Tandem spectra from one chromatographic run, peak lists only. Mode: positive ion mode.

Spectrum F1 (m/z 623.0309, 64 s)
- VERY STRONG (above 70% of base peak): 540.012
- STRONG (30-70%): 227.096 / 289.992 / 349.967 / 355.181 / 373.956 / 394.969 / 414.952 / 415.974 / 455.975 / 502.792 / 540.060 / 541.040 / 542.012 / 558.007 / 619.642
- MEDIUM (10-30%): 356.201 / 484.771

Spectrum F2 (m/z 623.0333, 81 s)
- VERY STRONG (above 70% of base peak): 623.034
- STRONG (30-70%): 83.024 / 297.120 / 367.835 / 371.914 / 394.713 / 398.981 / 402.770 / 413.981 / 415.949 / 420.738 / 456.003 / 477.985 / 485.420 / 540.005 / 544.194 / 550.271 / 558.044

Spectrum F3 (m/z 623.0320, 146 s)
- VERY STRONG (above 70% of base peak): 206.964 / 237.221 / 352.031 / 417.450 / 496.107 / 540.002
- STRONG (30-70%): 122.071 / 154.939 / 274.930 / 288.937 / 351.955 / 395.966 / 413.972 / 433.473 / 476.657 / 478.982 / 526.159 / 558.025

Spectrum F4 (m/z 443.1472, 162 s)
- VERY STRONG (above 70% of base peak): 233.070
- MEDIUM (10-30%): 48.042 / 98.066 / 129.103 / 186.987 / 189.088 / 216.093 / 234.069 / 243.138 / 285.000 / 289.924 / 383.148
- WEAK (below 10%): 185.100 / 234.108 / 250.043 / 257.079 / 281.271 / 312.124

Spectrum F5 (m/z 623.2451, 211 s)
- VERY STRONG (above 70% of base peak): 127.035 / 146.981 / 149.022 / 155.078 / 173.096 / 259.116 / 268.984 / 320.926 / 328.945 / 346.055 / 468.933 / 504.251 / 540.023 / 558.003
- STRONG (30-70%): 101.071 / 466.135 / 469.338 / 621.465

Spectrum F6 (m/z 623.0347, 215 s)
- VERY STRONG (above 70% of base peak): 86.058 / 574.642 / 623.031
- STRONG (30-70%): 211.021 / 225.055 / 237.108 / 276.125 / 296.059 / 321.232 / 389.164 / 452.981 / 480.776 / 481.997 / 519.143 / 524.123 / 568.825 / 587.265 / 599.502

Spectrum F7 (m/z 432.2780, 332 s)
- VERY STRONG (above 70% of base peak): 432.281
- STRONG (30-70%): 68.042 / 155.063
- MEDIUM (10-30%): 107.083 / 133.106 / 163.075 / 198.939 / 210.073 / 217.158 / 235.138 / 236.096 / 260.164 / 311.058 / 313.133 / 313.214 / 350.110 / 370.146 / 409.215

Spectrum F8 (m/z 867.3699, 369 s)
- VERY STRONG (above 70% of base peak): 453.167
- MEDIUM (10-30%): 454.169 / 455.170
- WEAK (below 10%): 437.190

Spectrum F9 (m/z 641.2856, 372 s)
- VERY STRONG (above 70% of base peak): 300.110
- STRONG (30-70%): 233.075 / 367.148 / 434.183 / 434.682 / 435.189 / 437.192 / 438.188
- MEDIUM (10-30%): 227.034 / 230.149 / 230.277 / 231.138 / 266.898 / 368.150 / 369.679 / 435.902 / 436.197 / 551.140

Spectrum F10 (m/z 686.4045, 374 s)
- VERY STRONG (above 70% of base peak): 272.200
- MEDIUM (10-30%): 270.184 / 273.203 / 437.197 / 684.316
- WEAK (below 10%): 169.053 / 213.183 / 271.187 / 271.788 / 272.250 / 363.084 / 367.057 / 438.198 / 439.182 / 439.211 / 440.103 / 453.176 / 506.302

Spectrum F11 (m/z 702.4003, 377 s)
- VERY STRONG (above 70% of base peak): 288.195
- MEDIUM (10-30%): 144.065 / 157.978 / 161.131 / 184.071 / 237.086 / 253.032 / 289.199 / 290.194 / 375.130 / 409.098 / 437.196 / 438.190 / 475.161 / 603.544
- WEAK (below 10%): 268.118 / 289.269 / 309.097

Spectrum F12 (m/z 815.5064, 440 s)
- VERY STRONG (above 70% of base peak): 184.073
- STRONG (30-70%): 815.513
- MEDIUM (10-30%): 45.031 / 86.090 / 114.089 / 217.084 / 278.203 / 281.165 / 305.213 / 318.264 / 326.167 / 385.233 / 447.073 / 461.234 / 474.065 / 523.027 / 727.473 / 811.536

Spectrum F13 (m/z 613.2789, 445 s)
- VERY STRONG (above 70% of base peak): 335.125
- STRONG (30-70%): 301.141
- MEDIUM (10-30%): 302.143 / 335.171 / 335.221 / 336.126
- WEAK (below 10%): 95.089 / 124.038 / 151.020 / 202.091 / 227.024 / 333.159 / 333.206 / 333.235 / 334.236 / 337.194 / 498.083 / 579.039

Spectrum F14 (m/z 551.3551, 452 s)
- VERY STRONG (above 70% of base peak): 551.355
- MEDIUM (10-30%): 86.097 / 137.061 / 149.023 / 150.023 / 185.950 / 210.043 / 233.110 / 273.071 / 277.208 / 286.126 / 301.139 / 351.135 / 379.171 / 381.276 / 419.793 / 534.192 / 548.245

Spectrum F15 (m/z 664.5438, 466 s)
- VERY STRONG (above 70% of base peak): 366.298
- STRONG (30-70%): 321.240 / 367.303
- MEDIUM (10-30%): 184.074 / 322.240 / 343.212 / 363.246 / 365.230 / 366.252 / 366.365 / 367.220 / 368.299 / 373.217
- WEAK (below 10%): 246.985 / 256.939 / 292.234 / 324.150 / 365.125

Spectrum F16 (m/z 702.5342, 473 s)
- VERY STRONG (above 70% of base peak): 184.073
- MEDIUM (10-30%): 89.061 / 316.200 / 350.266 / 351.279 / 375.243 / 426.338
- WEAK (below 10%): 124.998 / 183.828 / 185.069 / 304.254 / 311.183 / 318.832 / 348.263 / 365.195 / 405.294 / 605.552 / 609.241

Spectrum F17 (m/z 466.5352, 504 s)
- VERY STRONG (above 70% of base peak): 466.536
- MEDIUM (10-30%): 140.066 / 141.065 / 142.948 / 147.077 / 180.149 / 238.042 / 239.043 / 254.061 / 254.251 / 265.167 / 294.345 / 299.892 / 301.143 / 306.151 / 351.250 / 374.279 / 400.289

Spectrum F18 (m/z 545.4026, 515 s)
- VERY STRONG (above 70% of base peak): 545.399
- MEDIUM (10-30%): 158.964 / 266.175 / 277.221 / 279.210 / 316.190 / 323.216 / 347.977 / 361.288 / 389.254 / 404.264 / 499.344
- WEAK (below 10%): 218.064 / 237.883 / 270.316 / 301.157 / 401.176 / 529.448

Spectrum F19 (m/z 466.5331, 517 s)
- VERY STRONG (above 70% of base peak): 466.532
- MEDIUM (10-30%): 151.006 / 170.997 / 181.124 / 187.153 / 208.077 / 209.077 / 217.038 / 218.029 / 229.156 / 243.284 / 343.122 / 402.407 / 403.309 / 431.220 / 451.257 / 464.300 / 464.523

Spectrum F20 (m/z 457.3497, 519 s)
- VERY STRONG (above 70% of base peak): 457.351
- MEDIUM (10-30%): 85.029 / 109.104 / 124.996 / 125.098 / 147.063 / 200.104 / 201.140 / 205.132 / 227.253 / 242.046 / 269.278 / 275.171 / 320.051 / 358.329 / 386.257 / 422.253 / 436.895

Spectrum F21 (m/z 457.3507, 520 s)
- VERY STRONG (above 70% of base peak): 457.352
- MEDIUM (10-30%): 73.899 / 90.065 / 93.920 / 95.079 / 122.106 / 135.128 / 137.131 / 147.193 / 166.941 / 179.925 / 227.257 / 255.164 / 307.269 / 312.300 / 334.302 / 339.201
- WEAK (below 10%): 161.083

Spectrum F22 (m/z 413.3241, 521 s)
- VERY STRONG (above 70% of base peak): 413.324
- MEDIUM (10-30%): 83.084 / 98.097 / 106.082 / 111.079 / 118.083 / 118.994 / 123.044 / 137.134 / 139.110 / 155.133 / 168.976 / 184.068 / 228.248 / 295.184 / 335.281 / 358.754 / 411.179

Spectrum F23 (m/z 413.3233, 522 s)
- VERY STRONG (above 70% of base peak): 413.321
- MEDIUM (10-30%): 56.065 / 95.085 / 99.877 / 105.070 / 109.106 / 131.002 / 139.091 / 143.084 / 184.076 / 255.145
- WEAK (below 10%): 107.085 / 124.999 / 165.109 / 166.099 / 183.117 / 186.020 / 375.414

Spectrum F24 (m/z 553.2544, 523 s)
- VERY STRONG (above 70% of base peak): 553.254
- MEDIUM (10-30%): 120.083 / 134.069 / 145.104 / 184.071 / 202.097 / 215.130 / 238.957 / 252.122 / 268.309 / 270.234 / 283.021 / 374.210 / 419.176 / 508.384 / 537.293 / 550.639 / 551.640

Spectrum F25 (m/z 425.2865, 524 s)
- VERY STRONG (above 70% of base peak): 425.288
- STRONG (30-70%): 324.326 / 325.330
- MEDIUM (10-30%): 93.068 / 95.083 / 166.117 / 171.114 / 175.150 / 183.053 / 192.198 / 194.076 / 217.908 / 235.198 / 241.134 / 247.085 / 326.317 / 363.293 / 422.085

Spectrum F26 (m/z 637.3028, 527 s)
- VERY STRONG (above 70% of base peak): 581.243
- STRONG (30-70%): 393.087 / 525.179 / 582.245 / 637.304
- MEDIUM (10-30%): 337.025 / 526.186
- WEAK (below 10%): 142.950 / 147.119 / 156.030 / 188.097 / 224.015 / 239.041 / 244.075 / 295.105 / 343.022 / 527.188 / 583.261

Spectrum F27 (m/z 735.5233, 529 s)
- VERY STRONG (above 70% of base peak): 184.073
- STRONG (30-70%): 735.522
- MEDIUM (10-30%): 204.086
- WEAK (below 10%): 98.981 / 101.070 / 138.055 / 166.056 / 183.131 / 185.075 / 264.271 / 331.259 / 464.291 / 527.747 / 575.376 / 592.540 / 637.318 / 638.301 / 733.548

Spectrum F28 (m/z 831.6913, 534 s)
- VERY STRONG (above 70% of base peak): 184.073
- MEDIUM (10-30%): 124.994 / 185.077
- WEAK (below 10%): 104.107 / 104.125 / 168.067 / 235.189 / 247.244 / 265.277 / 266.278 / 283.014 / 284.018 / 313.277 / 405.307 / 429.311 / 485.043 / 687.640 / 829.706

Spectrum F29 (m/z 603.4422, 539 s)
- VERY STRONG (above 70% of base peak): 603.441
- MEDIUM (10-30%): 118.096 / 208.005
- WEAK (below 10%): 86.044 / 95.081 / 135.113 / 177.049 / 221.115 / 239.157 / 242.850 / 252.125 / 263.160 / 279.132 / 289.089 / 293.128 / 301.128 / 330.117 / 600.380

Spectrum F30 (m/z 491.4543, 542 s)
- VERY STRONG (above 70% of base peak): 210.185
- MEDIUM (10-30%): 97.064 / 125.056 / 134.073 / 184.101 / 202.926 / 209.850 / 211.184 / 227.218 / 250.269 / 254.301 / 255.088 / 265.238 / 299.272 / 370.332 / 445.278 / 474.464 / 489.309

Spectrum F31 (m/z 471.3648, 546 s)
- VERY STRONG (above 70% of base peak): 471.361
- MEDIUM (10-30%): 95.079 / 109.098 / 113.059 / 161.139 / 189.012 / 194.115 / 201.055 / 302.150 / 317.952 / 338.297 / 357.264 / 377.307 / 413.370 / 414.389 / 457.366 / 468.515 / 469.505

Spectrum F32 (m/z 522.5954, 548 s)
- VERY STRONG (above 70% of base peak): 522.593
- MEDIUM (10-30%): 270.313
- WEAK (below 10%): 154.094 / 200.118 / 205.163 / 214.183 / 224.057 / 230.156 / 264.267 / 270.276 / 270.871 / 358.813 / 364.218 / 382.321 / 397.208 / 437.126 / 464.420 / 520.235

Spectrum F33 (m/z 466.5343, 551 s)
- VERY STRONG (above 70% of base peak): 466.534
- WEAK (below 10%): 165.091 / 168.085 / 199.062 / 201.163 / 213.094 / 233.194 / 242.286 / 243.216 / 262.275 / 281.218 / 297.161 / 298.293 / 325.170 / 327.303 / 332.266 / 395.368 / 397.331

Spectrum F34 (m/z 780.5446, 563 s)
- VERY STRONG (above 70% of base peak): 184.074
- MEDIUM (10-30%): 146.980 / 340.223 / 575.486 / 597.482 / 598.487 / 721.480 / 723.493
- WEAK (below 10%): 118.009 / 183.858 / 311.285 / 366.139 / 377.186 / 431.039 / 507.295 / 576.498 / 593.415 / 778.542

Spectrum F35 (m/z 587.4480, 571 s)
- VERY STRONG (above 70% of base peak): 587.451
- MEDIUM (10-30%): 132.101 / 174.144 / 273.281 / 346.892 / 460.381
- WEAK (below 10%): 174.984 / 179.179 / 237.114 / 261.136 / 286.196 / 316.292 / 331.227 / 363.251 / 409.259 / 419.357 / 428.414 / 451.269

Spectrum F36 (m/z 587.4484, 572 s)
- VERY STRONG (above 70% of base peak): 587.445
- MEDIUM (10-30%): 213.114 / 222.199 / 240.274 / 263.161 / 446.162 / 458.064
- WEAK (below 10%): 185.013 / 261.220 / 285.810 / 289.190 / 291.209 / 310.171 / 339.237 / 351.248 / 401.264 / 428.393 / 585.409

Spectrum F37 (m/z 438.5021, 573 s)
- VERY STRONG (above 70% of base peak): 438.505
- STRONG (30-70%): 326.299
- MEDIUM (10-30%): 101.065 / 109.102 / 122.102 / 124.092 / 134.115 / 149.131 / 164.117 / 174.133 / 186.039 / 187.055 / 203.172 / 214.177 / 241.085 / 338.001 / 397.193 / 435.296

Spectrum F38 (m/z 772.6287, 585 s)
- VERY STRONG (above 70% of base peak): 184.072 / 264.269
- STRONG (30-70%): 282.276 / 574.561 / 592.566
- MEDIUM (10-30%): 97.104 / 123.123 / 143.110 / 195.003 / 218.999 / 227.202 / 265.267 / 299.008 / 329.335 / 342.311 / 602.193 / 628.540 / 635.592

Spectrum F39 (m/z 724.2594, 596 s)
- VERY STRONG (above 70% of base peak): 683.233
- STRONG (30-70%): 184.072 / 666.486 / 684.242 / 685.238
- MEDIUM (10-30%): 146.982 / 542.493 / 543.490 / 686.234
- WEAK (below 10%): 101.072 / 185.079 / 213.054 / 509.376 / 520.540 / 667.203 / 667.493 / 701.251 / 721.566

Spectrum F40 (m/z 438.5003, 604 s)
- VERY STRONG (above 70% of base peak): 438.502
- MEDIUM (10-30%): 96.086 / 121.097 / 123.118 / 139.149 / 174.002 / 175.084 / 179.067 / 188.108 / 205.063 / 223.165 / 242.278 / 255.125 / 260.256 / 271.087 / 278.129 / 373.336 / 405.376

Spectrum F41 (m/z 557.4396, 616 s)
- VERY STRONG (above 70% of base peak): 557.438
- MEDIUM (10-30%): 122.100 / 132.100 / 133.107 / 147.084 / 157.093 / 184.074 / 210.084 / 327.105 / 335.179 / 394.275
- WEAK (below 10%): 99.120 / 105.034 / 140.070 / 261.210 / 288.194 / 380.287 / 458.392

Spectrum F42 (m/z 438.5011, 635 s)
- VERY STRONG (above 70% of base peak): 438.501
- MEDIUM (10-30%): 100.917 / 101.072 / 111.117 / 135.074 / 149.031 / 149.114 / 150.020 / 165.130 / 189.167 / 209.073 / 214.244 / 227.087 / 273.172 / 309.320 / 334.331 / 358.305 / 396.198

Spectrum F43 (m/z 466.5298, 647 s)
- VERY STRONG (above 70% of base peak): 214.215 / 242.247
- STRONG (30-70%): 101.080 / 103.904 / 113.135 / 125.111 / 130.166 / 151.152 / 204.003 / 212.238 / 215.226 / 228.228 / 241.112 / 245.226 / 270.301 / 330.677 / 343.144 / 423.362

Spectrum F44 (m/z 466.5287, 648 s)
- VERY STRONG (above 70% of base peak): 466.533
- WEAK (below 10%): 97.099 / 102.090 / 109.100 / 122.066 / 137.138 / 141.162 / 174.995 / 218.143 / 242.245 / 254.253 / 256.256 / 261.249 / 265.105 / 270.309 / 284.249 / 338.180 / 450.506

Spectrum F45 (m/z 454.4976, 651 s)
- VERY STRONG (above 70% of base peak): 454.496
- MEDIUM (10-30%): 101.081 / 135.116 / 182.217 / 201.129 / 202.217 / 219.098 / 226.252 / 230.247 / 240.232 / 240.268 / 254.287 / 317.205 / 322.302 / 341.283 / 434.407 / 436.483 / 452.517

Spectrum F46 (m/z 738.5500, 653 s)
- VERY STRONG (above 70% of base peak): 738.547
- STRONG (30-70%): 184.071
- MEDIUM (10-30%): 164.003 / 165.168 / 183.944 / 233.164 / 299.166 / 311.268 / 313.270 / 365.194 / 488.451 / 556.463 / 597.471 / 601.523 / 639.563 / 710.954 / 736.375 / 736.531

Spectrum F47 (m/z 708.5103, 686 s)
- VERY STRONG (above 70% of base peak): 495.262 / 607.388 / 663.449
- STRONG (30-70%): 496.270 / 551.328 / 608.395 / 664.456 / 665.459
- MEDIUM (10-30%): 133.082 / 158.971 / 184.072 / 295.157 / 440.215 / 495.363 / 497.273 / 551.428 / 552.333 / 609.386

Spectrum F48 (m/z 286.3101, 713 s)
- VERY STRONG (above 70% of base peak): 175.064
- STRONG (30-70%): 147.066 / 186.054 / 188.071
- MEDIUM (10-30%): 100.074 / 121.028 / 121.080 / 124.090 / 143.077 / 146.059 / 150.950 / 155.061 / 158.959 / 160.083 / 176.064 / 186.097 / 190.118 / 284.176

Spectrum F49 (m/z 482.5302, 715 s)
- VERY STRONG (above 70% of base peak): 482.531
- MEDIUM (10-30%): 240.261 / 254.283 / 258.282 / 464.522 / 480.548
- WEAK (below 10%): 95.085 / 133.088 / 184.144 / 219.935 / 226.253 / 230.248 / 256.293 / 285.112 / 286.299 / 321.197 / 435.325 / 436.460

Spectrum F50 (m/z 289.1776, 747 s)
- VERY STRONG (above 70% of base peak): 175.060
- STRONG (30-70%): 124.088 / 147.066
- MEDIUM (10-30%): 118.064 / 133.077 / 146.058 / 149.097 / 159.119 / 161.093 / 176.070 / 188.068 / 190.082 / 202.087 / 206.153 / 207.136 / 215.136 / 231.102 / 241.061

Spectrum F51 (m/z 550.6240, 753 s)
- VERY STRONG (above 70% of base peak): 550.626
- MEDIUM (10-30%): 81.076 / 85.105 / 95.085 / 126.062 / 174.130 / 179.104 / 195.068 / 217.041 / 229.188 / 254.256 / 289.220 / 326.238 / 337.273 / 418.408 / 489.341
- WEAK (below 10%): 101.066 / 109.099

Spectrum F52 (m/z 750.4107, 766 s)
- VERY STRONG (above 70% of base peak): 709.382
- STRONG (30-70%): 710.385 / 711.383
- MEDIUM (10-30%): 248.127 / 269.878 / 283.262 / 291.234 / 367.043 / 391.159 / 414.876 / 447.116 / 452.297 / 475.339 / 647.501 / 665.556 / 710.515 / 712.397 / 719.636

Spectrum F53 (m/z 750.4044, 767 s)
- VERY STRONG (above 70% of base peak): 709.378
- STRONG (30-70%): 710.381 / 711.384
- MEDIUM (10-30%): 162.991 / 184.073 / 211.047 / 261.213 / 343.220 / 375.287 / 479.290 / 483.228 / 491.107 / 515.133 / 590.029 / 622.367 / 709.472 / 712.360 / 712.403

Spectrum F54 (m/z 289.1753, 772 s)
- VERY STRONG (above 70% of base peak): 124.087 / 166.094 / 175.060 / 188.071 / 287.190
- STRONG (30-70%): 125.088 / 132.037 / 135.106 / 147.065 / 149.093 / 157.096 / 172.074 / 176.063 / 177.101 / 186.053 / 187.125 / 190.100 / 200.100

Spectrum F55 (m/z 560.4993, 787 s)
- VERY STRONG (above 70% of base peak): 560.495
- MEDIUM (10-30%): 287.239 / 329.167
- WEAK (below 10%): 90.980 / 107.965 / 111.114 / 131.068 / 134.089 / 136.164 / 163.097 / 188.100 / 206.006 / 325.155 / 357.192 / 452.308 / 459.148 / 545.394 / 558.459

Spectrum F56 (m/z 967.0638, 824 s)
- VERY STRONG (above 70% of base peak): 922.007
- STRONG (30-70%): 923.012
- MEDIUM (10-30%): 207.940 / 246.900 / 254.900 / 273.952 / 282.895 / 407.150 / 481.028 / 684.315 / 739.213 / 765.272 / 802.895 / 809.770 / 825.343 / 829.036 / 837.799 / 867.639

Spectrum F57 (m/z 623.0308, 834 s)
- VERY STRONG (above 70% of base peak): 188.008 / 248.891 / 251.059 / 289.938 / 331.948 / 344.866 / 437.314 / 448.264 / 467.213 / 477.993 / 479.286 / 513.322 / 540.020 / 570.072 / 619.376
- STRONG (30-70%): 276.726 / 307.907 / 479.782

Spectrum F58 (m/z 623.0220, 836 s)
- VERY STRONG (above 70% of base peak): 623.021
- STRONG (30-70%): 133.968 / 185.982 / 334.164 / 401.773 / 471.744 / 472.733 / 477.999 / 482.796 / 491.976 / 518.002 / 532.989 / 537.708 / 556.214 / 564.703 / 565.034 / 568.398 / 583.146

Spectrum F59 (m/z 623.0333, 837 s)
- VERY STRONG (above 70% of base peak): 413.990 / 464.030 / 477.746 / 540.008
- STRONG (30-70%): 125.991 / 287.948 / 302.849 / 413.322 / 445.217 / 456.860 / 457.255 / 462.853 / 477.992 / 511.099 / 517.948 / 574.713 / 596.114 / 623.031

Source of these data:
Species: Pseudomonas aeruginosa
Acquired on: maXis
Treatment: bicarbonate
Strain: PACF09
Data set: Bicarbonate and Pseudomonas 3D
